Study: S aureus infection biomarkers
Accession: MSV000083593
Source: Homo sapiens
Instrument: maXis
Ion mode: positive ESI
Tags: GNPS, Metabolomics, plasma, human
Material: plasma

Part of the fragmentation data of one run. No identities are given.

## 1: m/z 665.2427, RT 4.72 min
m/z (Th): 101.020 159.092 187.083 188.068 189.075 189.101 205.097 215.083 229.100 231.087 232.083 233.090 241.100 255.113 269.125 287.139 291.097 299.100 299.139 315.099 315.133 316.102 316.136 333.106 340.126 341.111 343.126 425.133 443.146 444.148 493.185 511.198 512.191 528.207 529.206 622.024
Int.: 0.05 0.06 0.10 0.28 0.08 0.06 0.37 0.07 0.06 0.05 0.16 0.49 0.05 0.07 0.06 0.08 0.20 0.05 0.07 0.95 1.00 0.14 0.13 0.13 0.06 0.08 0.06 0.21 0.39 0.08 0.05 0.20 0.05 0.05 0.19 0.10

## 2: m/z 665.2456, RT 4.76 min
m/z (Th): 162.055 172.077 179.034 187.081 188.070 189.099 190.077 205.098 215.080 217.095 229.097 232.084 233.092 234.110 255.110 269.095 291.093 313.151 315.099 315.134 316.097 316.133 317.115 323.113 325.109 333.109 339.131 340.138 341.146 441.162 443.138 493.193 511.202 513.197 529.209 622.027
Int.: 0.10 0.12 0.12 0.16 0.61 0.10 0.14 0.28 0.13 0.11 0.11 0.18 0.66 0.13 0.25 0.18 0.21 0.11 1.00 0.97 0.13 0.15 0.18 0.11 0.20 0.21 0.14 0.12 0.11 0.12 0.35 0.19 0.23 0.11 0.13 0.14

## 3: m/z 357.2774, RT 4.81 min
m/z (Th): 81.073 105.069 119.087 121.101 135.116 145.103 146.097 147.114 159.114 161.133 175.144 185.124 187.146 189.162 201.162 211.084 212.131 215.177 224.096 225.105 226.107 227.121 238.111 239.119 240.122 241.134 242.136 271.105 271.147 272.146 281.127 285.121 299.138 300.143 327.130 357.279
Int.: 0.06 0.07 0.08 0.06 0.21 0.06 0.07 0.22 0.06 0.11 0.10 0.06 0.08 0.11 0.18 0.11 0.11 0.12 0.11 0.14 0.16 0.13 0.09 0.17 0.11 0.18 0.06 0.09 0.33 0.06 0.07 0.08 1.00 0.11 0.09 0.08

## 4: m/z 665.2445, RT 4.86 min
m/z (Th): 172.075 187.088 188.070 205.097 215.080 229.096 231.113 233.090 241.099 253.101 255.110 269.089 291.100 297.085 315.096 315.131 316.109 316.142 325.115 333.106 341.117 425.134 426.130 443.144 444.146 451.176 467.206 488.266 489.276 506.280 511.193 512.198 528.198 529.205 530.204 622.034
Int.: 0.16 0.15 0.65 0.22 0.12 0.19 0.11 0.42 0.09 0.07 0.13 0.11 0.11 0.07 1.00 0.84 0.14 0.14 0.10 0.13 0.09 0.28 0.08 0.53 0.13 0.08 0.13 0.29 0.09 0.19 0.53 0.19 0.28 0.35 0.12 0.11

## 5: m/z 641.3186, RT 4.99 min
m/z (Th): 133.088 180.096 206.083 257.125 285.123 299.136 301.154 302.157 303.133 311.137 328.147 329.145 383.160 401.170 413.170 429.163 430.165 431.179 432.179 452.234 457.205 466.351 470.254 480.207 498.208 516.151 516.235 517.235 518.253 539.254 602.030
Int.: 0.05 0.04 0.04 0.08 0.05 0.07 0.50 0.11 0.18 0.06 0.05 0.19 0.05 0.08 0.12 0.63 0.17 0.32 0.04 0.07 0.04 0.09 0.04 0.05 0.05 0.07 1.00 0.25 0.05 0.05 0.05

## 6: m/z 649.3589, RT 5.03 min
m/z (Th): 147.117 162.055 191.116 191.135 192.100 193.110 205.093 207.106 216.103 218.113 223.101 231.113 234.113 235.114 236.127 255.085 286.128 299.102 299.140 300.141 301.119 313.157 315.139 317.090 329.150 343.159 359.194 381.171 399.183 449.275 472.296 506.257 513.206 525.276 531.229 615.248
Int.: 0.05 0.06 0.05 0.04 0.22 0.06 0.13 0.05 0.12 0.16 0.05 0.05 1.00 0.19 0.20 0.05 0.05 0.09 0.33 0.10 0.12 0.05 0.13 0.05 0.08 0.06 0.12 0.05 0.07 0.04 0.07 0.04 0.05 0.05 0.04 0.04

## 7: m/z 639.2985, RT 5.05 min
m/z (Th): 165.091 180.101 251.072 287.131 293.119 299.138 300.140 301.118 301.153 311.129 327.133 329.155 333.110 334.111 339.130 427.149 428.145 429.163 431.183 514.219 515.229 602.020
Int.: 0.06 0.05 0.05 0.04 0.17 0.18 0.05 0.15 0.08 0.06 0.10 0.04 1.00 0.04 0.04 0.22 0.09 0.07 0.06 0.28 0.09 0.06

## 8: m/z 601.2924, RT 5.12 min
m/z (Th): 243.113 285.123 297.123 299.138 300.143 301.151 303.133 313.154 344.173 390.181 404.196 445.200 476.218 477.224 478.232 479.237 582.260
Int.: 0.04 0.18 0.11 1.00 0.24 0.08 0.05 0.12 0.05 0.05 0.08 0.08 0.29 0.29 0.41 0.09 0.05

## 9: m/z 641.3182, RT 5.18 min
m/z (Th): 175.147 180.101 216.099 248.092 285.122 287.138 299.137 301.113 301.155 302.165 303.136 304.130 328.139 329.153 330.120 339.177 341.143 342.148 343.157 367.169 371.161 385.173 401.176 413.168 429.167 430.168 431.178 432.186 472.275 516.159 516.235 517.237 518.222 552.234 602.014 603.284
Int.: 0.05 0.06 0.05 0.05 0.05 0.06 0.04 0.07 0.55 0.10 0.16 0.04 0.10 0.14 0.05 0.05 0.14 0.06 0.06 0.08 0.12 0.05 0.05 0.12 0.60 0.09 0.36 0.13 0.07 0.05 1.00 0.39 0.08 0.06 0.06 0.05

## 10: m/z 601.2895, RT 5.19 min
m/z (Th): 151.147 243.113 255.114 257.122 271.118 271.144 285.124 297.120 299.138 300.142 301.116 301.153 302.155 303.127 313.154 344.173 351.303 360.206 369.315 387.323 388.328 390.175 404.191 418.214 445.210 447.213 463.206 464.180 476.218 477.222 478.233 479.234
Int.: 0.06 0.05 0.07 0.05 0.04 0.04 0.15 0.07 1.00 0.27 0.09 0.22 0.06 0.09 0.04 0.05 0.05 0.06 0.07 0.08 0.06 0.08 0.07 0.04 0.07 0.05 0.05 0.05 0.17 0.25 0.28 0.10

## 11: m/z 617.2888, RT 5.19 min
m/z (Th): 180.102 194.117 285.121 297.122 298.129 299.138 300.141 301.125 301.154 313.120 315.167 317.148 492.249 493.252 540.006 581.238 599.250 600.250
Int.: 0.04 0.14 0.13 0.11 0.05 1.00 0.18 0.05 0.13 0.14 0.04 0.05 0.09 0.08 0.08 0.07 0.10 0.05

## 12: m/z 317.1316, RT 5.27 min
m/z (Th): 118.065 121.087 122.061 124.076 159.101 162.092 163.089 172.065 172.092 180.101 183.093 189.105 191.080 196.070 201.102 204.026 206.046 206.102 211.123 212.130 215.078 225.101 227.120 239.113 240.054 241.060 242.065 254.100 255.146 257.131 258.065 271.143 283.108 284.113 299.142 301.154
Int.: 0.11 0.09 0.10 0.28 0.08 0.08 0.09 0.08 0.07 1.00 0.08 0.08 0.07 0.09 0.11 0.09 0.10 0.10 0.10 0.14 0.10 0.17 0.09 0.10 0.67 0.09 0.18 0.09 0.11 0.09 0.22 0.14 0.08 0.13 0.46 0.12

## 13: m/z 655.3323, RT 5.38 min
m/z (Th): 180.101 194.117 209.125 229.099 281.112 299.139 301.120 301.154 302.161 303.137 303.162 304.178 313.153 315.170 316.174 317.173 318.111 327.130 327.173 329.149 368.175 371.155 372.164 373.159 427.185 428.190 429.197 441.170 443.179 444.193 445.195 446.200 447.201 530.244 531.263 616.273
Int.: 0.16 0.07 0.12 0.06 0.08 0.14 0.07 0.33 0.22 0.09 0.13 0.08 0.11 0.17 0.13 0.08 0.07 0.08 0.09 0.06 0.06 0.15 0.10 0.06 0.15 0.22 0.08 0.14 0.39 0.09 0.53 1.00 0.15 0.34 0.08 0.07

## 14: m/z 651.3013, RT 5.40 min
m/z (Th): 180.101 207.111 255.112 271.144 283.107 299.138 300.140 301.119 301.153 302.161 303.170 315.167 316.176 326.128 327.133 328.142 353.145 371.155 372.160 411.150 413.165 427.185 428.188 441.165 442.167 443.182 444.186 445.197 446.198 447.212 528.231 529.232 649.409
Int.: 0.04 0.13 0.06 0.05 0.04 0.87 0.22 0.09 0.13 0.13 0.10 0.22 0.05 0.09 0.13 0.04 0.06 0.16 0.04 0.05 0.07 0.25 0.04 0.25 0.04 0.24 0.05 1.00 0.20 0.05 0.32 0.05 0.06

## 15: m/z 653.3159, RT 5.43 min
m/z (Th): 115.040 207.112 209.128 210.112 271.146 287.138 299.138 300.141 301.150 302.161 315.176 316.177 326.121 327.134 328.137 335.233 353.142 371.158 383.155 397.173 411.152 413.169 415.180 425.187 427.189 428.190 431.180 441.165 442.171 443.182 444.183 445.196 446.199 528.234 529.235 530.246
Int.: 0.06 0.07 0.10 0.11 0.07 0.06 1.00 0.14 0.38 0.15 0.11 0.08 0.11 0.20 0.10 0.07 0.10 0.12 0.06 0.10 0.09 0.22 0.08 0.06 0.09 0.08 0.08 0.79 0.16 0.80 0.18 0.59 0.18 0.89 0.24 0.20

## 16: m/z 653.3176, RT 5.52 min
m/z (Th): 187.090 191.113 194.116 209.128 239.113 275.134 299.138 300.141 301.152 302.121 302.159 303.138 313.150 315.169 327.130 328.141 329.151 355.167 371.160 372.167 381.154 413.164 415.188 416.195 427.148 427.189 429.163 441.163 443.184 444.182 445.193 446.199 528.237 530.251 531.242 653.318
Int.: 0.05 0.06 0.08 0.07 0.07 0.05 1.00 0.24 0.54 0.06 0.07 0.17 0.06 0.07 0.06 0.09 0.09 0.07 0.13 0.07 0.07 0.09 0.16 0.04 0.05 0.05 0.05 0.17 0.63 0.14 0.61 0.27 0.05 0.21 0.05 0.07

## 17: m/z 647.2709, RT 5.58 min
m/z (Th): 190.087 205.096 255.112 286.131 299.139 300.142 301.117 327.135 413.170 441.164 443.180 647.272
Int.: 0.08 0.07 0.09 0.06 1.00 0.18 0.09 0.10 0.04 0.13 0.11 0.19

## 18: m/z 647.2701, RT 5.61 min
m/z (Th): 190.086 205.097 255.112 286.130 299.138 300.141 301.118 301.150 327.133 329.148 441.166 443.180 647.269
Int.: 0.06 0.05 0.09 0.05 1.00 0.20 0.08 0.04 0.10 0.04 0.11 0.10 0.18

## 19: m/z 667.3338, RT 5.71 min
m/z (Th): 120.080 164.108 205.090 209.129 283.101 299.135 300.147 301.155 302.157 303.167 315.140 315.172 316.171 317.154 329.146 345.177 381.190 385.179 386.170 395.156 408.185 411.175 427.182 428.182 437.193 438.196 441.194 444.186 457.195 459.213 460.217 465.133 544.281 622.033 631.322 649.348
Int.: 0.05 0.05 0.05 0.08 0.08 0.18 0.05 0.14 0.12 0.13 0.08 0.24 0.09 0.05 0.06 0.08 0.05 0.18 0.05 0.05 0.06 0.05 0.18 0.09 0.06 0.08 0.09 0.06 0.08 1.00 0.16 0.10 0.05 0.13 0.08 0.05

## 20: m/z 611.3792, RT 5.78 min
m/z (Th): 180.102 181.104 194.117 195.120
Int.: 0.61 0.09 1.00 0.14

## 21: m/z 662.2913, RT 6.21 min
m/z (Th): 190.087 205.097 255.114 271.108 283.107 299.101 299.139 300.144 313.154 314.156 315.135 331.125 341.148 455.181 457.192 662.284
Int.: 0.07 0.06 0.15 0.04 0.05 0.04 0.04 0.06 1.00 0.22 0.08 0.04 0.09 0.12 0.11 0.10

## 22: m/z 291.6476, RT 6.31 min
m/z (Th): 87.100 91.059 98.982 104.107 105.070 106.075 112.989 125.000 130.998 133.976 136.932 140.926 145.067 149.011 151.074 154.945 162.945 163.021 165.019 167.020 172.953 180.957 184.073 185.077 190.963 192.957 198.970 201.042 210.968 211.065 213.988 216.979 224.066 228.980 236.988 243.108
Int.: 0.05 0.14 0.06 0.64 0.16 0.06 0.20 0.23 0.08 0.06 0.16 0.05 0.05 0.15 0.05 0.09 0.10 0.06 0.05 0.09 0.18 0.10 1.00 0.14 0.52 0.05 0.16 0.09 0.08 0.06 0.05 0.79 0.05 0.40 0.05 0.05

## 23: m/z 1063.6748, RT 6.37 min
m/z (Th): 104.107 184.073 502.329 520.341 521.344 522.345 526.330 544.340 545.344 546.347 1063.675
Int.: 0.24 0.51 0.06 1.00 0.27 0.04 0.05 0.94 0.26 0.05 0.16

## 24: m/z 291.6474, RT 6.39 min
m/z (Th): 77.041 91.051 98.985 104.106 105.065 112.991 124.999 128.065 136.931 145.100 149.007 157.012 162.948 172.951 175.025 176.033 180.959 181.026 184.073 190.961 198.967 210.966 216.979 228.979 241.073
Int.: 0.06 0.08 0.06 0.24 0.07 0.23 0.12 0.06 0.12 0.07 0.10 0.06 0.08 0.11 0.05 0.06 0.08 0.07 1.00 0.41 0.19 0.07 0.66 0.27 0.05

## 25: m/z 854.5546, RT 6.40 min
m/z (Th): 104.109 146.984 184.074 483.252 484.255 485.258 542.258 542.326 543.330 544.340
Int.: 0.44 0.10 0.09 0.84 0.25 0.07 0.06 1.00 0.27 0.05

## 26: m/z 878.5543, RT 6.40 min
m/z (Th): 104.106 146.985 184.070 483.243 507.250 508.248 509.257 542.320 543.326 566.325 567.329 568.335
Int.: 0.40 0.04 0.05 0.08 1.00 0.26 0.05 0.07 0.04 0.73 0.32 0.08

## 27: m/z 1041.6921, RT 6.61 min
m/z (Th): 104.107 184.073 185.075 478.335 496.342 497.346 498.349 518.325 522.360 528.351 544.345 546.358 547.362 548.368 1041.695
Int.: 0.37 0.88 0.05 0.08 1.00 0.31 0.05 0.08 0.07 0.06 0.10 0.98 0.27 0.05 0.15

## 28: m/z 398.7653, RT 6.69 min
m/z (Th): 97.104 114.964 115.959 119.087 125.000 163.013 165.021 184.075 195.030 199.033 216.980 258.039 313.208 319.194 320.194 331.214 335.189 337.204 338.166 338.208 339.217 340.213 341.197 355.221 360.229
Int.: 0.07 0.04 0.10 0.10 0.11 0.27 0.07 0.39 0.06 0.05 0.09 0.05 0.05 0.28 0.10 0.23 0.05 1.00 0.05 0.23 0.08 0.04 0.07 0.16 0.06

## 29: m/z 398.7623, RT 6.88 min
m/z (Th): 115.961 125.002 149.132 163.016 181.031 184.073 313.208 319.196 331.216 337.207 338.211 355.217
Int.: 0.04 0.11 0.06 0.16 0.04 0.22 0.06 0.18 0.21 1.00 0.09 0.09

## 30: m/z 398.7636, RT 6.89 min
m/z (Th): 86.095 125.002 163.012 181.028 184.073 185.086 187.062 189.092 216.977 229.185 250.254 264.272 265.264 277.234 313.207 319.194 320.200 331.214 337.204 338.208 339.220 341.199 355.214 395.965
Int.: 0.05 0.12 0.16 0.06 0.32 0.04 0.05 0.04 0.08 0.05 0.04 0.05 0.06 0.04 0.09 0.19 0.06 0.16 1.00 0.23 0.09 0.07 0.21 0.04

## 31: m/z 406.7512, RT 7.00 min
m/z (Th): 86.096 125.000 133.103 149.011 151.022 163.019 170.992 184.073 185.076 235.094 262.253 263.255 264.270 331.140 333.152 334.170 335.170 336.179 352.169
Int.: 0.08 0.12 0.04 0.05 0.04 0.13 0.04 1.00 0.07 0.04 0.13 0.06 0.24 0.06 0.09 0.10 0.18 0.05 0.05

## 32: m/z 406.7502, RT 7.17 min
m/z (Th): 86.098 91.053 125.001 130.999 140.983 163.016 165.015 167.039 170.999 174.983 175.026 176.001 182.993 184.074 185.079 189.005 199.032 205.012 209.105 216.981 224.037 225.045 232.955 252.960 255.079 262.256 263.249 264.271 265.277 283.114 297.112 331.144 333.159 334.169 335.167 347.187
Int.: 0.16 0.05 0.22 0.05 0.06 0.34 0.08 0.06 0.08 0.05 0.05 0.05 0.05 1.00 0.10 0.10 0.06 0.06 0.06 0.09 0.05 0.08 0.05 0.06 0.07 0.19 0.08 0.30 0.05 0.06 0.05 0.05 0.09 0.06 0.30 0.08

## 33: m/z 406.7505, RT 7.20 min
m/z (Th): 86.093 125.002 134.973 134.994 140.987 163.016 170.999 174.991 177.040 181.026 181.050 183.982 184.074 185.032 189.005 190.999 203.023 216.984 225.041 262.250 264.271 265.257 265.276 279.103 296.040 333.154 334.171 335.164 336.167 351.165 352.154
Int.: 0.08 0.17 0.04 0.04 0.05 0.15 0.06 0.06 0.04 0.07 0.04 0.06 1.00 0.06 0.10 0.06 0.05 0.05 0.07 0.09 0.24 0.05 0.07 0.05 0.04 0.15 0.08 0.22 0.08 0.05 0.05

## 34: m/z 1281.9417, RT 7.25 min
m/z (Th): 104.107 184.074 185.077 524.374 525.377 758.574 759.577 760.580 1281.940
Int.: 0.04 1.00 0.06 0.48 0.13 0.41 0.18 0.05 0.15

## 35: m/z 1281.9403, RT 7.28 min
m/z (Th): 104.108 184.074 185.078 524.373 525.375 758.574 759.578 1281.944
Int.: 0.05 1.00 0.06 0.43 0.10 0.33 0.14 0.09

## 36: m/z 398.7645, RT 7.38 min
m/z (Th): 124.999 163.019 181.025 184.074 190.961 216.977 295.194 313.206 319.196 331.217 337.206 338.210 339.218 355.214
Int.: 0.11 0.24 0.07 0.35 0.04 0.09 0.06 0.06 0.27 0.15 1.00 0.19 0.07 0.06

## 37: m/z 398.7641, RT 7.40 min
m/z (Th): 86.098 124.999 163.015 184.072 216.978 258.044 262.258 311.296 313.206 319.197 320.201 331.217 337.206 338.209 339.214 355.218
Int.: 0.06 0.16 0.15 0.30 0.06 0.04 0.06 0.12 0.04 0.26 0.06 0.09 1.00 0.14 0.05 0.13

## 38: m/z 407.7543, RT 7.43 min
m/z (Th): 86.095 98.981 109.102 125.000 140.986 142.999 163.019 174.988 181.029 184.073 185.010 185.075 186.993 189.003 213.025 262.255 264.269 265.272 313.274 333.137 334.168 335.166 349.157 351.158 352.173
Int.: 0.06 0.04 0.04 0.13 0.09 0.04 0.16 0.10 0.05 1.00 0.04 0.05 0.05 0.10 0.04 0.12 0.28 0.05 0.05 0.06 0.12 0.20 0.04 0.04 0.05

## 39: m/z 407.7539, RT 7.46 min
m/z (Th): 86.096 98.987 125.001 140.987 155.002 163.018 181.025 184.073 184.989 185.080 189.007 203.022 205.029 255.073 262.256 264.272 265.278 333.157 334.160 335.166
Int.: 0.06 0.05 0.19 0.07 0.05 0.13 0.04 1.00 0.06 0.09 0.09 0.05 0.04 0.07 0.09 0.16 0.07 0.08 0.07 0.13

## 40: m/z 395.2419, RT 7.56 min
m/z (Th): 86.096 124.998 148.119 171.063 173.119 184.075 185.077 227.062 233.153 247.214 262.254 264.271 265.268 285.174 303.187 304.192 319.199 325.152 337.207 393.221 395.241
Int.: 0.09 0.14 0.05 0.05 0.06 1.00 0.05 0.05 0.07 0.06 0.19 0.44 0.08 0.08 0.14 0.09 0.05 0.05 0.15 0.23 0.90
